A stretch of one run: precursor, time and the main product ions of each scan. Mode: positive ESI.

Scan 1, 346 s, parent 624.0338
(622.029 1000);
(540.005 115);
(477.989 44);
(558.017 41);
(475.992 35)

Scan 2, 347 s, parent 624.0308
(622.029 1000);
(540.005 133);
(477.989 48);
(558.014 42);
(475.995 38);
(393.971 31);
(624.030 31)

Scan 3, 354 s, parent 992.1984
(129.102 1000);
(136.074 775);
(120.079 510);
(920.958 365);
(214.116 340);
(186.126 335);
(413.201 335);
(394.204 325);
(187.072 314);
(211.139 314);
(199.104 310);
(268.169 304);
(324.146 302);
(110.073 274);
(201.124 250);
(397.198 248);
(660.364 244);
(818.407 244);
(658.365 238);
(169.131 236);
(592.314 229);
(763.978 229)

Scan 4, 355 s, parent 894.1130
(120.079 1000);
(129.102 917);
(136.076 657);
(155.080 410);
(721.401 320);
(199.108 307);
(695.085 290);
(225.137 285);
(493.745 277);
(214.116 275);
(410.179 275);
(171.115 272);
(159.090 268);
(173.125 268);
(197.128 264);
(300.157 264);
(659.330 260);
(102.053 255);
(198.086 255);
(185.092 251);
(707.338 247);
(104.054 245)

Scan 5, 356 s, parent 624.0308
(622.029 1000);
(540.005 124);
(477.988 44);
(558.017 40);
(455.987 33);
(475.992 32)

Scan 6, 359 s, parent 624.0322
(622.029 1000);
(540.005 140);
(477.989 63);
(558.016 51);
(475.995 43);
(393.971 38);
(455.987 30)

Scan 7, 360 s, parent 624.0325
(622.029 1000);
(540.005 107);
(558.015 46);
(477.989 41)

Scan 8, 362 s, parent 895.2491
(129.101 1000);
(120.081 788);
(136.074 565);
(212.101 445);
(295.140 399);
(181.093 384);
(200.138 372);
(201.121 336);
(404.172 320);
(204.084 318);
(535.286 307);
(155.077 305);
(159.090 303);
(243.134 298);
(231.117 291);
(197.130 289);
(244.125 282);
(142.087 278);
(171.076 278);
(240.133 248);
(330.169 244);
(110.070 242)

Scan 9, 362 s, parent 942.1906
(120.080 1000);
(129.101 776);
(136.075 495);
(201.122 446);
(243.135 363);
(535.296 347);
(226.146 339);
(171.114 318);
(327.173 295);
(219.154 293);
(231.094 293);
(212.102 292);
(285.151 276);
(204.089 272);
(410.174 271);
(110.070 269);
(286.124 269);
(197.129 259);
(411.190 253);
(159.088 245);
(300.153 243);
(227.106 241)

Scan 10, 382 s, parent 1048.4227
(254.113 1000);
(129.102 842);
(136.076 825);
(169.098 749);
(274.100 719);
(120.078 584);
(875.816 566);
(110.071 507);
(236.100 498);
(159.092 446);
(875.492 436);
(786.779 419);
(387.150 411);
(130.065 406);
(786.448 406);
(326.162 404);
(272.125 399);
(197.128 389);
(812.353 372);
(573.225 369);
(787.111 352);
(260.141 350)

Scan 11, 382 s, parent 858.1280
(129.102 1000);
(136.074 697);
(110.071 626);
(159.091 569);
(786.450 439);
(786.782 438);
(787.115 418);
(254.114 396);
(183.146 366);
(169.095 326);
(227.099 316);
(387.148 300);
(120.080 272);
(185.090 269);
(283.141 269);
(141.100 243);
(590.093 240);
(160.091 239);
(590.325 238);
(274.103 228);
(326.169 226);
(228.097 224)

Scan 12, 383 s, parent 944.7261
(129.100 1000);
(159.089 660);
(875.832 627);
(786.448 596);
(136.076 546);
(110.069 504);
(254.111 499);
(786.776 494);
(787.454 470);
(876.164 429);
(185.089 422);
(169.092 406);
(183.149 404);
(211.141 395);
(102.053 369);
(396.224 328);
(157.095 315);
(500.233 313);
(216.099 310);
(387.150 306);
(326.176 304);
(187.074 281)

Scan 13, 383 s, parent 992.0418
(136.077 1000);
(120.080 566);
(129.101 553);
(159.092 394);
(197.166 311);
(110.071 309);
(169.094 304);
(849.479 298);
(186.124 277);
(236.103 275);
(270.109 275);
(737.880 273);
(173.123 266);
(168.082 260);
(987.820 260);
(387.162 257);
(859.440 257);
(876.141 257);
(187.106 255);
(702.369 253);
(758.358 253);
(469.278 250)

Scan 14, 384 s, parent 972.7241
(129.102 1000);
(136.074 793);
(786.774 541);
(786.448 501);
(656.867 476);
(120.079 467);
(254.113 457);
(159.090 397);
(141.102 389);
(326.173 355);
(268.163 353);
(110.068 343);
(833.355 332);
(387.149 330);
(787.120 328);
(157.099 319);
(183.150 298);
(211.143 288);
(274.110 283);
(167.078 279);
(657.120 266);
(169.098 262)

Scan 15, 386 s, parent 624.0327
(622.028 1000);
(540.004 139);
(477.988 60);
(558.013 37)

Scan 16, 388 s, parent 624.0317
(622.028 1000);
(540.005 120);
(477.990 45);
(558.014 40)

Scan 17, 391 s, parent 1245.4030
(120.078 1000);
(129.100 921);
(694.099 575);
(524.074 543);
(284.116 420);
(136.076 413);
(169.097 386);
(578.286 361);
(687.297 359);
(200.137 349);
(300.118 337);
(221.135 329);
(91.057 319);
(547.478 314);
(578.108 310);
(191.115 297);
(201.126 297);
(186.128 292);
(683.088 292);
(405.216 287);
(916.621 282);
(225.104 280)

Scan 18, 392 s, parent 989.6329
(136.074 1000);
(159.094 815);
(110.070 792);
(120.080 643);
(129.102 533);
(201.123 394);
(826.065 351);
(270.107 315);
(233.164 307);
(244.087 303);
(226.118 292);
(226.154 274);
(261.161 245);
(256.124 243);
(958.976 243);
(773.701 241);
(341.107 237);
(130.065 228);
(354.220 228);
(472.208 228);
(635.360 220);
(357.176 218)

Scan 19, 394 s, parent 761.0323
(129.102 1000);
(215.138 320);
(311.129 245);
(136.073 207);
(173.127 200);
(110.067 191);
(231.118 187);
(240.132 184);
(173.091 165);
(197.126 164);
(428.257 162);
(201.085 156);
(120.077 155);
(258.107 154);
(207.150 151);
(597.314 148);
(259.100 137);
(357.204 137);
(285.199 135);
(213.089 133);
(155.084 132);
(353.225 130)

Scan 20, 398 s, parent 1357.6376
(120.080 1000);
(129.102 870);
(694.349 411);
(185.162 400);
(1071.672 344);
(183.146 329);
(622.031 310);
(601.237 298);
(165.102 281);
(334.144 275);
(169.096 271);
(433.206 251);
(1355.505 251);
(1146.242 250);
(1351.139 245);
(185.127 239);
(1351.939 239);
(250.128 229);
(293.071 229);
(1277.576 224);
(249.120 220);
(1355.208 220)

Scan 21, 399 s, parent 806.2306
(129.102 1000);
(136.075 374);
(120.079 325);
(226.120 325);
(173.089 256);
(159.088 239);
(201.125 200);
(104.049 177);
(217.083 175);
(110.070 164);
(183.150 158);
(183.104 154);
(380.187 154);
(698.697 154);
(146.065 152);
(226.155 152);
(720.375 148);
(186.127 147);
(315.124 147);
(559.784 147);
(707.864 147);
(793.411 147)

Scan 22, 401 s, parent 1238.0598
(120.080 1000);
(110.070 431);
(687.361 416);
(226.158 320);
(924.748 318);
(284.129 313);
(716.410 310);
(461.253 293);
(129.099 288);
(136.078 286);
(127.086 281);
(201.128 281);
(247.140 278);
(173.129 263);
(1214.362 254);
(230.081 251);
(528.285 249);
(622.023 249);
(159.094 241);
(297.156 241);
(330.139 241);
(359.164 241)

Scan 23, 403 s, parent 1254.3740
(120.079 1000);
(136.072 615);
(129.102 343);
(546.288 325);
(240.132 274);
(101.066 262);
(191.116 258);
(130.062 255);
(1212.340 253);
(1247.796 251);
(527.260 236);
(934.902 213);
(226.155 206);
(81.922 202);
(231.113 198);
(238.110 198);
(249.156 196);
(550.080 194);
(641.341 192);
(1059.712 192);
(1205.467 192);
(110.068 189)

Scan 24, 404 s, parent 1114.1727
(120.080 1000);
(129.101 571);
(159.092 397);
(622.036 384);
(629.813 336);
(156.072 328);
(186.087 307);
(239.115 307);
(1096.461 302);
(110.069 296);
(559.257 294);
(786.417 294);
(130.066 278);
(1042.439 278);
(1067.260 278);
(141.099 275);
(288.106 267);
(739.380 267);
(866.606 267);
(91.051 257);
(755.386 257);
(121.080 254)

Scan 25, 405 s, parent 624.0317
(622.028 1000);
(540.005 138);
(477.989 53);
(558.016 44);
(475.992 39);
(624.033 31);
(455.987 30)

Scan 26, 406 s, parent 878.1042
(129.102 1000);
(120.080 917);
(159.092 896);
(136.075 797);
(130.062 710);
(110.070 666);
(155.080 534);
(171.111 484);
(201.122 447);
(212.103 423);
(270.100 407);
(270.091 350);
(267.108 343);
(201.085 333);
(257.121 333);
(211.142 325);
(175.085 323);
(169.096 303);
(337.188 299);
(288.132 297);
(392.233 295);
(615.285 293)

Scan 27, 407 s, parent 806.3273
(120.079 1000);
(129.102 949);
(136.075 897);
(110.070 735);
(159.090 499);
(211.141 455);
(183.148 303);
(240.134 294);
(300.148 258);
(376.177 255);
(171.112 241);
(260.137 234);
(267.106 234);
(229.119 229);
(798.380 222);
(235.109 212);
(553.234 205);
(673.163 204);
(239.112 200);
(130.064 199);
(173.088 195);
(201.123 195)

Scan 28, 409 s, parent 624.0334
(622.028 1000);
(540.005 126);
(477.987 62);
(558.016 45);
(475.993 34)

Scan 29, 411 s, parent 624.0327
(622.028 1000);
(540.005 127);
(558.017 52);
(477.987 47);
(393.969 44);
(475.991 37);
(624.031 34)

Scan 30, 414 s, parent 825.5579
(129.102 1000);
(120.080 611);
(136.075 544);
(110.070 501);
(173.129 351);
(269.127 254);
(226.113 240);
(811.067 235);
(141.104 232);
(171.114 227);
(315.157 227);
(119.050 224);
(428.239 224);
(159.095 209);
(238.147 205);
(429.218 204);
(215.137 202);
(472.236 200);
(744.840 200);
(470.187 199);
(747.926 199);
(267.111 197)

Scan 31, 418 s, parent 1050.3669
(244.092 1000);
(357.141 516);
(120.081 429);
(136.076 352);
(227.101 336);
(129.102 321);
(357.174 318);
(312.160 316);
(229.082 314);
(246.110 292);
(218.146 271);
(709.327 260);
(470.222 242);
(226.082 222);
(450.233 211);
(199.106 208);
(343.156 207);
(581.282 184);
(187.072 181);
(215.102 176);
(488.247 176);
(129.064 176)

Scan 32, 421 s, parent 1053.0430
(244.091 1000);
(357.140 619);
(120.080 401);
(246.107 376);
(709.344 309);
(374.171 272);
(129.101 271);
(357.173 265);
(358.137 238);
(136.077 220);
(581.276 219);
(227.103 218);
(199.105 215);
(229.085 202);
(571.271 186);
(470.225 176);
(228.131 165);
(159.077 160);
(197.125 159);
(319.197 158);
(293.112 156);
(133.059 155)

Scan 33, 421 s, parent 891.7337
(129.102 1000);
(136.073 635);
(110.072 513);
(120.079 431);
(187.103 391);
(159.091 353);
(357.174 353);
(513.259 271);
(721.849 266);
(201.120 261);
(169.095 259);
(466.260 259);
(313.155 257);
(472.208 254);
(215.136 252);
(218.143 252);
(757.637 249);
(654.851 242);
(205.102 240);
(198.086 238);
(387.148 238);
(387.175 238)

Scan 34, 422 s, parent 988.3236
(244.091 1000);
(136.075 729);
(231.113 563);
(120.078 530);
(227.103 470);
(129.103 466);
(709.334 425);
(183.110 392);
(110.070 351);
(215.137 349);
(286.137 349);
(235.105 345);
(246.107 333);
(216.093 331);
(312.162 327);
(240.135 325);
(357.135 322);
(186.127 320);
(197.130 316);
(201.084 304);
(229.080 300);
(888.574 300)

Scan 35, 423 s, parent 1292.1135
(357.142 1000);
(244.093 450);
(470.227 431);
(129.101 337);
(120.083 269);
(229.081 263);
(458.188 258);
(358.163 254);
(399.190 252);
(159.075 249);
(312.158 241);
(573.276 234);
(319.199 231);
(471.230 222);
(886.984 218);
(343.160 216);
(114.054 209);
(486.223 207);
(227.105 205);
(571.268 202);
(1245.899 202);
(187.141 198)

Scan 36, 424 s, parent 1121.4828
(244.091 1000);
(357.146 502);
(120.080 463);
(229.081 416);
(709.331 339);
(129.102 318);
(295.099 280);
(808.416 268);
(216.098 265);
(470.222 261);
(227.065 251);
(133.061 248);
(374.168 247);
(246.107 239);
(358.143 239);
(209.054 231);
(186.087 218);
(199.104 217);
(183.111 209);
(136.073 204);
(490.240 196);
(1090.788 196)

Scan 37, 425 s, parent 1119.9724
(244.091 1000);
(120.079 816);
(357.138 477);
(229.081 310);
(470.226 286);
(357.176 282);
(374.166 271);
(235.106 267);
(172.071 263);
(136.075 246);
(346.131 219);
(734.377 219);
(553.256 213);
(981.459 204);
(217.138 201);
(629.219 184);
(709.315 184);
(226.080 182);
(422.166 182);
(133.059 180);
(114.049 176);
(187.140 175)

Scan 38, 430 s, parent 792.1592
(129.100 1000);
(136.077 502);
(110.070 467);
(120.079 403);
(216.093 347);
(185.091 277);
(157.068 274);
(257.164 265);
(241.138 254);
(155.082 252);
(187.108 239);
(186.123 234);
(414.229 232);
(221.092 226);
(754.430 224);
(206.098 221);
(688.299 221);
(200.135 219);
(284.115 219);
(339.195 219);
(226.087 217);
(646.319 217)

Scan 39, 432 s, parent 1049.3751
(129.102 1000);
(159.090 665);
(183.151 490);
(244.094 447);
(202.119 387);
(136.074 341);
(913.664 333);
(120.079 327);
(622.027 313);
(288.137 311);
(216.100 308);
(233.160 308);
(340.208 308);
(247.108 302);
(981.465 300);
(245.084 297);
(892.837 297);
(383.227 294);
(276.131 292);
(226.079 289);
(477.234 283);
(133.069 281)

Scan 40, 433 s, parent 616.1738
(616.177 1000);
(557.164 348);
(558.164 164);
(555.186 95);
(614.186 94);
(376.266 81);
(121.083 74);
(533.404 74);
(234.945 73);
(334.354 68);
(228.156 67);
(559.166 67);
(407.968 66);
(497.737 66);
(445.190 65);
(277.117 64);
(432.870 64);
(587.365 62);
(110.072 61);
(559.210 60);
(448.807 59);
(377.162 58)

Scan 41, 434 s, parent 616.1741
(616.173 1000);
(557.159 397);
(558.169 263);
(614.185 144);
(464.761 53);
(500.151 52);
(528.273 52);
(459.776 51);
(283.116 50);
(441.743 48);
(310.823 47);
(498.144 47);
(571.956 46);
(447.804 45);
(435.404 45);
(456.220 44);
(423.354 43);
(536.728 43);
(567.780 43);
(299.838 42);
(321.860 42);
(441.798 42)

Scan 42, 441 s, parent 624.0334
(622.028 1000);
(540.006 135);
(477.988 70);
(558.016 50);
(475.993 39);
(455.985 34)

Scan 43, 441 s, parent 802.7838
(129.100 1000);
(136.075 892);
(120.080 523);
(228.139 410);
(159.092 361);
(216.104 335);
(505.308 314);
(258.103 304);
(170.059 283);
(215.107 278);
(270.115 271);
(339.210 263);
(770.891 258);
(110.069 253);
(155.081 250);
(245.131 245);
(702.400 245);
(428.219 242);
(617.265 240);
(201.118 237);
(240.139 237);
(130.060 232)

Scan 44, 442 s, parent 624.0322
(622.028 1000);
(540.005 126);
(477.988 63);
(558.013 48);
(475.993 41);
(413.976 30)

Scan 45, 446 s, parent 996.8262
(136.076 1000);
(120.079 935);
(737.383 700);
(315.126 672);
(326.168 618);
(244.089 603);
(850.455 474);
(183.149 472);
(129.101 372);
(284.197 365);
(963.548 327);
(574.325 307);
(454.224 303);
(298.101 284);
(343.196 279);
(110.069 277);
(157.131 271);
(525.263 251);
(741.327 250);
(242.149 242);
(258.109 239);
(313.182 234)

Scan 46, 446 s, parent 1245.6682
(454.228 1000);
(326.166 914);
(737.380 907);
(850.456 881);
(963.543 824);
(315.125 771);
(741.323 633);
(1034.584 624);
(314.115 614);
(1035.569 603);
(574.309 486);
(1147.675 462);
(964.555 436);
(120.079 428);
(851.456 409);
(399.212 386);
(183.147 383);
(327.171 379);
(426.241 369);
(332.246 360);
(136.074 355);
(171.115 345)

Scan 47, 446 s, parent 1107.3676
(737.378 1000);
(136.075 676);
(183.151 570);
(963.539 539);
(242.149 490);
(326.167 473);
(314.119 465);
(850.463 454);
(315.129 446);
(217.064 397);
(120.081 372);
(964.550 372);
(129.103 344);
(1035.581 333);
(1034.589 330);
(741.318 284);
(244.091 282);
(574.328 272);
(738.376 271);
(157.129 245);
(390.170 234);
(428.211 231)

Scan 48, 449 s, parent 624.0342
(622.029 1000);
(540.004 144);
(477.989 55);
(558.014 44);
(475.994 39);
(393.971 30)

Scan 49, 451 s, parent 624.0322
(622.029 1000);
(540.004 135);
(477.990 57);
(558.018 53);
(393.971 38);
(455.985 37);
(475.993 33)

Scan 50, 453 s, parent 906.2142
(136.074 1000);
(737.378 768);
(120.080 740);
(315.130 685);
(129.101 638);
(183.146 477);
(326.172 459);
(199.179 452);
(244.091 439);
(327.175 422);
(850.455 402);
(242.148 365);
(215.139 301);
(314.118 294);
(227.174 292);
(574.319 288);
(191.116 268);
(454.224 262);
(229.119 257);
(331.233 255);
(143.117 250);
(429.193 250)

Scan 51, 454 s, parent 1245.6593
(326.170 1000);
(963.558 685);
(737.382 568);
(314.115 475);
(244.095 467);
(964.547 464);
(315.125 427);
(574.319 416);
(1034.589 409);
(1035.590 403);
(260.197 396);
(851.472 378);
(429.180 368);
(173.071 342);
(460.276 338);
(1147.666 337);
(120.079 325);
(331.233 319);
(129.103 291);
(136.076 279);
(211.142 277);
(539.381 272)

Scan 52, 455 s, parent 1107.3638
(326.170 1000);
(120.080 950);
(963.546 841);
(136.075 739);
(850.455 604);
(244.092 576);
(737.381 575);
(1034.590 513);
(314.114 484);
(129.102 482);
(738.389 447);
(138.053 420);
(315.132 418);
(284.197 414);
(428.213 400);
(574.322 385);
(1035.593 383);
(741.323 369);
(171.112 354);
(260.199 354);
(242.151 342);
(575.321 333)

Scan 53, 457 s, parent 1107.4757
(326.171 1000);
(136.075 765);
(850.465 548);
(314.117 540);
(120.080 491);
(183.149 477);
(315.132 457);
(737.376 448);
(204.087 401);
(964.557 396);
(574.313 394);
(1034.594 384);
(428.208 355);
(429.181 355);
(963.547 335);
(138.054 332);
(738.371 328);
(211.143 315);
(638.361 274);
(186.076 269);
(260.200 265);
(171.119 262)

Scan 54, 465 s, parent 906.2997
(120.080 1000);
(136.075 567);
(129.103 481);
(201.122 481);
(737.372 420);
(157.133 341);
(326.164 323);
(242.147 302);
(173.074 280);
(549.257 273);
(298.108 271);
(850.484 264);
(199.176 255);
(315.126 255);
(201.065 253);
(216.143 248);
(244.091 248);
(850.439 244);
(851.458 242);
(215.102 230);
(171.115 226);
(429.211 221)

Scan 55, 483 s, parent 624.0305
(622.029 1000);
(540.004 117);
(477.988 53);
(558.017 43);
(393.972 36);
(475.993 33)

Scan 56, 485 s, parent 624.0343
(622.029 1000);
(540.006 111);
(558.014 46);
(477.989 45);
(393.971 34)

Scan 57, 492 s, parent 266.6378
(184.072 1000);
(136.930 933);
(104.106 681);
(192.954 597);
(154.941 528);
(118.918 504);
(162.945 441);
(124.999 406);
(180.955 354);
(210.968 346);
(112.989 325);
(166.061 219);
(198.968 189);
(185.070 166);
(172.963 158);
(153.936 132);
(228.976 130);
(240.029 128);
(180.929 120);
(141.026 114);
(158.967 114);
(98.980 111)

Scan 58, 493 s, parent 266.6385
(184.073 1000);
(136.931 916);
(112.990 572);
(104.107 529);
(180.954 417);
(162.946 379);
(154.940 295);
(192.959 292);
(118.918 270);
(181.964 254);
(124.996 222);
(198.969 209);
(210.971 206);
(163.954 195);
(163.019 174);
(135.921 150);
(172.956 143);
(206.916 143);
(237.110 131);
(176.978 123);
(185.078 122);
(139.036 120)

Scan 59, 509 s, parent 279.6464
(184.074 1000);
(136.929 610);
(162.946 566);
(180.956 540);
(118.920 510);
(192.957 431);
(124.998 402);
(112.990 383);
(104.106 315);
(210.968 235);
(198.968 226);
(185.073 218);
(154.940 195);
(166.064 158);
(172.953 149);
(163.954 131);
(208.005 124);
(250.107 124);
(105.110 123);
(139.033 122);
(138.942 118);
(168.043 108)

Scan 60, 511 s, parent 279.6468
(184.072 1000);
(136.930 669);
(104.106 512);
(162.946 507);
(124.999 370);
(180.956 335);
(154.940 331);
(112.990 326);
(118.920 311);
(192.955 216);
(135.923 198);
(198.966 197);
(181.963 173);
(240.101 172);
(158.036 159);
(210.968 147);
(174.948 132);
(240.026 123);
(181.028 122);
(163.956 108);
(172.949 105);
(149.937 98)

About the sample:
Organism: Mus musculus
Mass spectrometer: maXis
Preparation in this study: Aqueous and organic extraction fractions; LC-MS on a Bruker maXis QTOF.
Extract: aqueous
Project: Mouse dataset
Accession: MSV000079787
